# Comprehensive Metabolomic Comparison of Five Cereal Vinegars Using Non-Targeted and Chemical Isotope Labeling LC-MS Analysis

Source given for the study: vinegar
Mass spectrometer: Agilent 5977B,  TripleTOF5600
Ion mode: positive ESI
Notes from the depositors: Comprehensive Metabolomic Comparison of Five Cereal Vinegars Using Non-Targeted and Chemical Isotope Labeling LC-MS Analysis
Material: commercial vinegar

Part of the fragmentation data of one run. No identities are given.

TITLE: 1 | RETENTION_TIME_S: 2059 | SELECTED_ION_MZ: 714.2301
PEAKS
551.5141: 833
551.4766: 999
441.3339: 298
441.3147: 192
80.9442: 82

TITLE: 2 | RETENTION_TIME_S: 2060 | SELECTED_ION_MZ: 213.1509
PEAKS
211.0999: 716
197.0936: 999
196.0847: 740
195.0771: 243
194.0623: 170
183.0800: 141
179.0572: 187
167.0596: 158
152.0454: 193
125.0396: 136

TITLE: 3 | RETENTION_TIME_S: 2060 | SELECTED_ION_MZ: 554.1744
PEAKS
371.0982: 487
371.0804: 130
355.0725: 999
297.0733: 109
281.0513: 509
266.9971: 496
265.0269: 96
223.0604: 314
207.0334: 357
190.9999: 82

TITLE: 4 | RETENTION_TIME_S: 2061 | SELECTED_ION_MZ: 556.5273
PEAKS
556.5243: 999
371.2288: 109
311.2922: 133
300.2819: 311
283.2786: 95
283.2558: 143
225.0563: 28
223.0632: 56
177.1120: 38
71.0861: 32

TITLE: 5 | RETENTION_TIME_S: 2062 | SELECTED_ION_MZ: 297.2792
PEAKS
281.0538: 999
265.0213: 484
248.9991: 223
248.9809: 272
190.9975: 217
73.0497: 54

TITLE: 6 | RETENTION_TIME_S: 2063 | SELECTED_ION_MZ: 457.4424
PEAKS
119.0870: 999

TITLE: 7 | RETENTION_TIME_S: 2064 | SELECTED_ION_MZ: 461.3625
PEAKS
461.3678: 300
416.2148: 999
135.0798: 623
119.0849: 661
69.0362: 39

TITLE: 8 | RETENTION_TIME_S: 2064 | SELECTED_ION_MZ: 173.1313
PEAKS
158.0754: 688
143.0652: 436
116.0556: 393
103.0279: 832
90.9023: 391
88.0119: 813
76.0223: 596
71.0589: 999
70.0558: 687
69.0442: 795

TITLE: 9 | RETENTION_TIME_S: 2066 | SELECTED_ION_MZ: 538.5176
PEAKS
538.5195: 999
536.8129: 11
521.1465: 11
328.9581: 19
309.2846: 43
309.2749: 107
283.0498: 49
282.2690: 10
274.2801: 20
256.2638: 208

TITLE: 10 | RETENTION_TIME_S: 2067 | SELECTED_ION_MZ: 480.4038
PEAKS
417.3557: 133
417.3333: 999
417.3186: 244
399.3245: 500
315.3077: 270
291.2051: 111
283.2574: 348
255.2329: 104
189.1668: 120
121.1059: 144

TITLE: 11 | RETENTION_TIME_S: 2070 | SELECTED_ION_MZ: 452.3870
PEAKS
338.3460: 227
285.2787: 208
239.1300: 667
149.0205: 376
89.0642: 320
69.0449: 999
57.0723: 47

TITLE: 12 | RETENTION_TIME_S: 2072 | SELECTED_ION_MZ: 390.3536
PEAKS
373.1104: 47
357.0824: 69
357.0665: 237
344.3520: 999
269.0022: 179
268.0164: 119
252.9674: 77
73.0480: 110

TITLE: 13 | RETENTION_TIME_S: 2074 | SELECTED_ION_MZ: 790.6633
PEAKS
790.6526: 237
591.3539: 205
548.6159: 66
512.4778: 95
407.3318: 773
406.3231: 999
361.3389: 40
360.3306: 40
360.3192: 140
283.2658: 47

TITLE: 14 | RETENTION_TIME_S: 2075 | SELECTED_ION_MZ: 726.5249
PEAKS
726.5319: 999
681.4647: 724
551.5100: 48
547.4198: 28
547.3894: 50
543.3701: 32
453.3549: 76
453.3363: 36
413.3169: 45
119.0861: 238

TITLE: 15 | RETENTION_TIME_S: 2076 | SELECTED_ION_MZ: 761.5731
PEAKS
505.3606: 720
504.0915: 575
343.0100: 356
342.0276: 551
341.0160: 355
327.9666: 348
284.0477: 216
281.0540: 999

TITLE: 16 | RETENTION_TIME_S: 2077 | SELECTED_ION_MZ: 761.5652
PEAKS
506.1120: 656
505.1226: 437
357.0692: 551
284.0548: 999
283.0494: 327
282.0519: 490
211.0969: 141
89.0623: 367

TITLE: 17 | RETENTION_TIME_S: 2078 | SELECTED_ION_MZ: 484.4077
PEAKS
484.4098: 172
283.2614: 197
256.2545: 999
101.0687: 745

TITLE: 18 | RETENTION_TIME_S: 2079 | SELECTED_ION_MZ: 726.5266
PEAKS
726.5305: 999
681.4632: 565
547.3990: 43
453.3676: 49
413.3374: 19
413.3134: 102
267.2636: 30
133.0627: 21
119.0866: 255

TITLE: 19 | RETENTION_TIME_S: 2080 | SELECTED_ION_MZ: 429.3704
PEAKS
338.3426: 999
321.3152: 175
303.3069: 130

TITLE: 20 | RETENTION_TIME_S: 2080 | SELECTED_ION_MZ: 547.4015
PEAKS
529.4710: 129
305.1425: 999
193.0196: 350
193.0042: 175
71.0863: 118

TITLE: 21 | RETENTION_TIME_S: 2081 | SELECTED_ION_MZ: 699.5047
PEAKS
682.4716: 999
682.4338: 151
654.4294: 74
552.5132: 34
119.0856: 220

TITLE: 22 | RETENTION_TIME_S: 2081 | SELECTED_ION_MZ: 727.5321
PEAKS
727.5370: 999
682.4806: 640
682.4536: 478
548.3843: 52
136.0846: 34
120.0869: 48
119.0878: 184

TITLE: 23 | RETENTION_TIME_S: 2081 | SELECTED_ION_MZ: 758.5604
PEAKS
758.5637: 999
503.0978: 367
429.0716: 291
415.0380: 477
355.0627: 287
341.0153: 605
283.2641: 627
283.2506: 236
281.0467: 588
221.0715: 418

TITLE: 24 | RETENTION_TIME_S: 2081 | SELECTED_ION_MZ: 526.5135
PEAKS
526.5104: 999
327.1987: 472
297.2725: 540
269.2359: 343
256.2539: 307
133.0861: 40
89.0583: 66

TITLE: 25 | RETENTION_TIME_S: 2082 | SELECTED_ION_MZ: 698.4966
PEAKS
681.4872: 364
681.4574: 999
547.3856: 102
425.3174: 78
413.3294: 59
129.0581: 40
119.0860: 348

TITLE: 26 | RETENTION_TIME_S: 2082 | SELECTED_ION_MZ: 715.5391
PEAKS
715.5421: 999
566.5140: 190
552.5054: 125
442.3203: 112
284.2644: 472
283.2630: 786

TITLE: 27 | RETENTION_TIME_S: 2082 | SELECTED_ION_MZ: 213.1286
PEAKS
211.0983: 610
197.1120: 82
197.0946: 398
196.0871: 999
195.0869: 130
194.0623: 146
168.0741: 76
152.0537: 115
145.0717: 84
143.0672: 147

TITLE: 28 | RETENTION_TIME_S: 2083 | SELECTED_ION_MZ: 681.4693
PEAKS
681.4715: 999
663.6764: 53
623.4949: 26
213.0144: 45
133.0635: 36
119.0866: 640

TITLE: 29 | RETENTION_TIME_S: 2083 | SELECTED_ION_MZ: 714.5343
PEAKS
697.5195: 273
697.4829: 91
551.5026: 121
551.4713: 243
455.3441: 74
441.3213: 127
441.3018: 217
283.2632: 999
269.2495: 424
185.0857: 47

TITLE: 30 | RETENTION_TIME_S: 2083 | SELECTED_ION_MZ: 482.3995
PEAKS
283.1804: 333
283.1673: 999
89.0617: 560
81.0732: 535

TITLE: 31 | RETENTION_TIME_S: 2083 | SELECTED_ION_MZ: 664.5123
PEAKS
608.4035: 706
532.4190: 661
496.2481: 638
383.1350: 187
327.0832: 173
254.8240: 305
215.1072: 280
215.0886: 700
171.1204: 999

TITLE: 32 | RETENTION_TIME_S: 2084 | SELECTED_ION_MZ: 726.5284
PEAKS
726.5296: 900
681.4692: 999
547.3932: 78
413.3140: 110
119.0873: 398
111.0458: 39

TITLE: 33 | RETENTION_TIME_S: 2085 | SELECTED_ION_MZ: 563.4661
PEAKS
563.4651: 99
507.4335: 125
507.3931: 125
293.1716: 500
237.1126: 999
209.1126: 690
191.1040: 135
181.1216: 187
181.0443: 112
125.0237: 62

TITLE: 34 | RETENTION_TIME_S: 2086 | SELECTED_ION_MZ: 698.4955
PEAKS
698.4941: 203
681.4867: 318
681.4619: 999
551.5328: 40
551.4781: 93
453.3618: 48
425.3306: 47
129.0537: 39
119.0853: 496

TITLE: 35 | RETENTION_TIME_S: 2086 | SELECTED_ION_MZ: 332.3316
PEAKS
240.2823: 333
240.2668: 999
91.0581: 714

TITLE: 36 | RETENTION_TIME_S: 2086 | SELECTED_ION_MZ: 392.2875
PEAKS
374.2870: 101
168.0380: 51
167.0361: 118
150.0260: 517
149.0245: 999
121.0384: 57
71.0892: 88
57.0725: 64

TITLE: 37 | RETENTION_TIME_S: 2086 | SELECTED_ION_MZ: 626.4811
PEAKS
626.4854: 287
609.4532: 209
283.2617: 999

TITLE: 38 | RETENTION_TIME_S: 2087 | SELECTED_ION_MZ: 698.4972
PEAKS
698.5056: 390
681.5030: 270
681.4657: 999
681.4195: 39
551.4941: 208
547.3845: 35
425.3173: 234
413.3254: 80
129.0543: 151
119.0862: 778

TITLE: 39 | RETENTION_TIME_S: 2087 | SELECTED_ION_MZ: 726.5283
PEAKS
726.5217: 957
681.5175: 68
681.4627: 999
561.3779: 103
547.3817: 112
453.3563: 51
413.3203: 142
411.3177: 35
119.0843: 428

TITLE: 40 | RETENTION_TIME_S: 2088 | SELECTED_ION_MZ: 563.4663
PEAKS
563.4742: 181
507.3705: 258
293.1828: 301
293.1590: 78
237.1071: 702
209.1168: 999
191.1050: 106
153.0547: 95

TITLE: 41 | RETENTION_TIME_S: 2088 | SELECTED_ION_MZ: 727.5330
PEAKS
727.5317: 999
682.4900: 314
682.4540: 446
681.4851: 33
681.4612: 17
680.2717: 50
548.4063: 194
129.0608: 14
120.0879: 87
119.0832: 224

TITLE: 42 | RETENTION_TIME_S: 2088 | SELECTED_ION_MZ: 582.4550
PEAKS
582.4629: 225
565.4738: 37
565.4184: 74
283.2617: 999
281.2963: 52

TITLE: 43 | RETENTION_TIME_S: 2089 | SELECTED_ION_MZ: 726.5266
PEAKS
726.5174: 999
681.4805: 590
681.4474: 304
547.4124: 92
547.3823: 123
453.3468: 40
413.3320: 114
135.0786: 44
119.0859: 273

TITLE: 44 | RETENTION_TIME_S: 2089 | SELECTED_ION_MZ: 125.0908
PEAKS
125.0900: 170
98.9618: 328
91.0572: 73
84.0481: 116
83.9389: 568
82.0507: 138
74.9374: 44
73.9329: 44
57.9366: 999

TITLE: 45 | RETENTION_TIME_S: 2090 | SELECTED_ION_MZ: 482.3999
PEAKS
346.2754: 368
288.2286: 168
283.1835: 999
95.0863: 193
89.0617: 93
81.0744: 445

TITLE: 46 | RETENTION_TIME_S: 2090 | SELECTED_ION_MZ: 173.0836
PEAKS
158.0691: 259
158.0581: 311
131.9351: 95
103.0323: 999
90.9047: 157
88.0096: 310
76.0251: 594
71.0621: 954
70.0542: 276
61.0015: 226

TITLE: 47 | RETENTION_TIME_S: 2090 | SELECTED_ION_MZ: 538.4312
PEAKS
538.4324: 186
521.3970: 140
521.1392: 122
417.0332: 140
343.0028: 99
283.2625: 999
283.0474: 231
282.0613: 64
281.0496: 371
267.0268: 106

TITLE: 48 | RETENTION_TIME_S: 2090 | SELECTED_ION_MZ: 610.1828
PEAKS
610.1843: 454
415.0381: 73
400.9886: 228
355.0705: 999
281.0528: 288
267.0013: 346
265.0122: 75
221.0883: 200
147.0678: 108
73.0492: 67

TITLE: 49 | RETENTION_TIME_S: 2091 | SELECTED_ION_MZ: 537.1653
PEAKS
520.1462: 290
504.0991: 132
416.0454: 249
416.0358: 241
327.9737: 123
282.0488: 999
281.0485: 584
265.0315: 140
222.0821: 108
147.0663: 197

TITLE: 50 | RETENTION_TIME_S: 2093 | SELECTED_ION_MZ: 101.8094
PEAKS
74.0978: 186
72.0805: 80
58.0675: 999

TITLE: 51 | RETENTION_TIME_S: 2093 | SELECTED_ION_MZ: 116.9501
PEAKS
71.0695: 118
70.0673: 999
68.0483: 116
57.9384: 107

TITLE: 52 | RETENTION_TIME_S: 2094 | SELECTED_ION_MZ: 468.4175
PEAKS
468.4131: 999
310.2987: 171
239.1494: 301
226.2106: 658
95.0836: 190
81.0694: 44

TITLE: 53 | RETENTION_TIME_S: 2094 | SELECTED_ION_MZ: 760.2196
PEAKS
760.2200: 999
505.1124: 153
504.0896: 122
431.0848: 142
417.0361: 130
356.0617: 137
343.0093: 135
341.0147: 243
283.0414: 199
281.0487: 312

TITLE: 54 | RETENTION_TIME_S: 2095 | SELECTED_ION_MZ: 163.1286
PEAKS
163.1278: 373
130.0612: 999
117.0597: 711
92.0247: 187
84.0803: 45
80.0514: 218

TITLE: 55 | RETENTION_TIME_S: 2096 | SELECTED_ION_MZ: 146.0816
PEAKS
130.0688: 171
100.9579: 151
87.9372: 140
86.9441: 93
75.0199: 43
60.9381: 78
59.9322: 999
57.9354: 228
56.0502: 37
51.0245: 107

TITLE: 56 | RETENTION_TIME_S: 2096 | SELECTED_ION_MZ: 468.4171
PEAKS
119.0869: 999
71.0856: 386

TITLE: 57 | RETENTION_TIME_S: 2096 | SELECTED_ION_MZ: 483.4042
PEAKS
483.4084: 999
283.1786: 765

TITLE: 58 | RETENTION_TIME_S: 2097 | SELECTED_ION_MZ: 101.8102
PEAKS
74.0969: 198
72.0827: 138
59.0641: 41
58.0674: 999

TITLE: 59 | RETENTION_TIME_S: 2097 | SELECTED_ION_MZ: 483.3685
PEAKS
171.0978: 999
147.1160: 618
80.9512: 687
69.0456: 212

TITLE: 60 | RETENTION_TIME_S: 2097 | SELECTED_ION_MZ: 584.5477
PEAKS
371.2107: 455
328.2973: 171
311.2863: 999
300.2589: 327
283.2594: 238
177.1067: 188
105.0611: 48
89.0610: 223

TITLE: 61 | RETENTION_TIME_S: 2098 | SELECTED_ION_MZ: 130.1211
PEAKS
128.0467: 232
103.0510: 321
102.0430: 92
84.0829: 97
84.0427: 160
77.0382: 999
75.0216: 118
56.0518: 159
51.0257: 430
50.0198: 240

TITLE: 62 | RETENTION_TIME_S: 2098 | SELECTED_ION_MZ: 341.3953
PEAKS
247.0561: 235
229.0462: 377
229.0376: 50
228.0903: 75
168.0573: 172
166.0745: 86
165.0698: 43
165.0622: 128
152.0593: 999
91.0532: 222

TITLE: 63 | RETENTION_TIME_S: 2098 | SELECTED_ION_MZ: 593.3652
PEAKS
447.3120: 127
327.3458: 379
310.3026: 999
309.3202: 105

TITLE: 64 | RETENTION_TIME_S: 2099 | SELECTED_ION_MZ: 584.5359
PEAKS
584.5394: 999
371.2305: 16
328.3045: 52
311.2881: 159
300.2676: 36
283.2675: 106
274.2604: 27
256.2639: 19
146.0951: 15
89.0624: 15

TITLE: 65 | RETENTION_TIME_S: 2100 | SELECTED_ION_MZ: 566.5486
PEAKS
566.5413: 999
311.3188: 63
309.2838: 158
309.2604: 32
302.3062: 31
284.3055: 68
284.2879: 144
283.2619: 45
281.2797: 45

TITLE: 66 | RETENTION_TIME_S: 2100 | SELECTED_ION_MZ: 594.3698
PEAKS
310.3310: 667
310.3186: 333
309.3250: 999

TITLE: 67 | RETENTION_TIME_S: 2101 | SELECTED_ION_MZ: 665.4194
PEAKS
665.4282: 999
497.2760: 37
441.1844: 70

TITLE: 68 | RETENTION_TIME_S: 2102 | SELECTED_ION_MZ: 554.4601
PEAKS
554.4556: 315
537.4302: 999
355.0934: 62
355.0707: 246
354.3332: 184
327.1909: 413
311.3066: 115
255.2408: 261
133.0864: 226
89.0642: 143

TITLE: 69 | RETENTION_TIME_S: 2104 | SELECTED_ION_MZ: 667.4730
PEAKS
667.4760: 999
658.9437: 641
389.2206: 394
341.0288: 92
133.0838: 230

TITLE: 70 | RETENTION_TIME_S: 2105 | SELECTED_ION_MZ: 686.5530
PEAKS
537.5094: 203
523.4692: 550
441.3109: 276
431.0865: 999
413.3011: 422
402.9792: 220
355.0603: 515
343.0182: 587
341.0208: 323
283.0457: 350

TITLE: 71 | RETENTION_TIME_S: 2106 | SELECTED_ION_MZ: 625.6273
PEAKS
625.6325: 999
341.3536: 168
312.2923: 32

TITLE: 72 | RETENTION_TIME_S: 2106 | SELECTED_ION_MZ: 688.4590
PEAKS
688.4631: 210
433.0912: 167
432.0756: 625
431.0825: 999
357.0588: 76
345.0046: 74
283.0492: 202
282.0569: 202
133.0888: 93
89.0558: 151

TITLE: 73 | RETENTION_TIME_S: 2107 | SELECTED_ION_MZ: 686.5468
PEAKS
686.5430: 999
523.4763: 665
523.4498: 623
441.3119: 343
431.0868: 980
429.0612: 752
413.3115: 590
357.0818: 686
355.0660: 445
342.9973: 437

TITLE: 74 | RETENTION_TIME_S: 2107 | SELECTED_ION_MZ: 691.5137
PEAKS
691.5095: 999
463.3205: 18
463.3053: 36
256.8205: 41

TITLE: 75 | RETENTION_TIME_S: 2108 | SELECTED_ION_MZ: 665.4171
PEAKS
665.4221: 999
477.2988: 19

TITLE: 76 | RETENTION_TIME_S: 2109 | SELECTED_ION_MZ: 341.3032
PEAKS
265.0634: 719
229.0535: 297
215.0270: 612
167.0788: 286
165.0826: 252
152.0633: 999
151.0569: 241
91.0531: 47
71.0909: 207

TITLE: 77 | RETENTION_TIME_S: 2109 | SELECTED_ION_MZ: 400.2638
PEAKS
176.0178: 563
175.0163: 999
77.0479: 59
77.0390: 108

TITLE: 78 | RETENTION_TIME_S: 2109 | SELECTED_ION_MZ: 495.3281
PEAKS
495.3271: 270
339.1828: 178
323.1904: 999
294.1873: 291
251.1238: 38
235.1693: 111

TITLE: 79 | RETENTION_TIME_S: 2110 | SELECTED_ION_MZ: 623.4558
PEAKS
177.1088: 999

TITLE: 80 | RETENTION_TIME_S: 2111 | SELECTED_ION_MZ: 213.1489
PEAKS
211.1001: 466
197.0920: 879
196.0867: 999
195.0832: 273
195.0699: 70
194.0736: 123
179.0703: 84
169.0797: 279
168.0619: 147
167.0606: 73

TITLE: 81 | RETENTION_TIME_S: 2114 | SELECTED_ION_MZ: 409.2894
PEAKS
409.2901: 999
149.0164: 55

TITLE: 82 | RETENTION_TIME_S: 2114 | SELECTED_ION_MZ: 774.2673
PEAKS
371.1127: 953
370.1089: 261
297.1007: 584
296.1017: 233
295.1045: 815
221.0839: 403
209.0264: 392
207.0397: 999
207.0263: 648
147.0764: 329

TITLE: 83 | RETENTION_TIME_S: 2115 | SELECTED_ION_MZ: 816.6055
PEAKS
816.6174: 999
283.2610: 406
196.8622: 48

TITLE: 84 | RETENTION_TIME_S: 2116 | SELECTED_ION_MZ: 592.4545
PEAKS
592.4540: 999
256.8204: 106
184.8890: 90
69.0737: 55

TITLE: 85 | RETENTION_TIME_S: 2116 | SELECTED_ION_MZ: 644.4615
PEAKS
586.3574: 999
57.0707: 156

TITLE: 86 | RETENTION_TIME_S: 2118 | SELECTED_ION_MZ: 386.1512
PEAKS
368.3397: 415
341.0904: 999
184.8831: 221
99.0474: 215
71.0903: 46

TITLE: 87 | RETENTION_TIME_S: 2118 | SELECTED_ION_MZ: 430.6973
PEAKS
339.3457: 999
338.3514: 146
338.3263: 73
322.3227: 47
322.3072: 234
311.3051: 70
254.8316: 106
126.1014: 45
107.0864: 55
80.9484: 85

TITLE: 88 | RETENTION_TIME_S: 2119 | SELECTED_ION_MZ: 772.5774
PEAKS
772.5795: 999
772.5660: 196
369.1182: 220
295.1088: 121
295.0943: 182
283.2654: 579
283.2491: 253
281.0552: 89
221.0744: 105
103.0700: 54

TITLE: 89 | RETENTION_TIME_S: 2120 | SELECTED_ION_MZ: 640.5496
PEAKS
622.6058: 494
283.2705: 999
282.2596: 416
256.2859: 396
256.2608: 590

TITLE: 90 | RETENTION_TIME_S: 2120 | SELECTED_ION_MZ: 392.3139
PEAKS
201.0441: 87
150.0251: 430
149.0256: 999
122.0326: 34
71.0860: 65

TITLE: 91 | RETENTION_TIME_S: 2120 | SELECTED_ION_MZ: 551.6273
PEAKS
551.6220: 999
299.3494: 110
119.0907: 17
57.0717: 24

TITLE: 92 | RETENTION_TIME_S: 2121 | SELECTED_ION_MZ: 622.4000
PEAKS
133.0886: 844
82.9467: 999

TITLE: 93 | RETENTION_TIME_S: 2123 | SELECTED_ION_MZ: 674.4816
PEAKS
657.4841: 203
639.4507: 999
639.4122: 799
483.3353: 116
469.3504: 485
401.2195: 343
401.2049: 396
383.2115: 464
227.1225: 198
157.0872: 198

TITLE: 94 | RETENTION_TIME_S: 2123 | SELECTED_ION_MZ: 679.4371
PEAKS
679.4453: 999
505.3687: 20
505.3180: 20
491.3424: 29

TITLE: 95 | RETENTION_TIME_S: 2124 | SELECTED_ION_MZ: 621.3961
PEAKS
621.3983: 999
505.3403: 10
491.3306: 50
475.3278: 10
447.3064: 48
365.1604: 9
71.0863: 15

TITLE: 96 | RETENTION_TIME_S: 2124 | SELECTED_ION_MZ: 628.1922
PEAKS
445.1348: 101
429.0835: 215
371.0985: 658
355.0683: 999
341.0188: 230
297.0734: 102
281.0533: 554
267.0005: 572
223.0634: 270
207.0318: 196

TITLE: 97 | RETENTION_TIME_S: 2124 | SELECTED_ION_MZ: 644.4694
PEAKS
399.2411: 999
97.1028: 246

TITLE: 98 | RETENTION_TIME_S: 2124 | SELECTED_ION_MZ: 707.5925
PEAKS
707.5888: 999
423.3329: 65
265.2522: 51
139.0511: 25

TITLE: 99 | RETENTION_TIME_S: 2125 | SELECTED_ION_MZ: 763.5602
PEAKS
763.6473: 164
763.5786: 449
763.5500: 999
763.4376: 41

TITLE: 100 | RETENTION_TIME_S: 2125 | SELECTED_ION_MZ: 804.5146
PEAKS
804.5043: 999
730.5000: 206
538.2678: 465
448.2276: 40
418.2191: 156
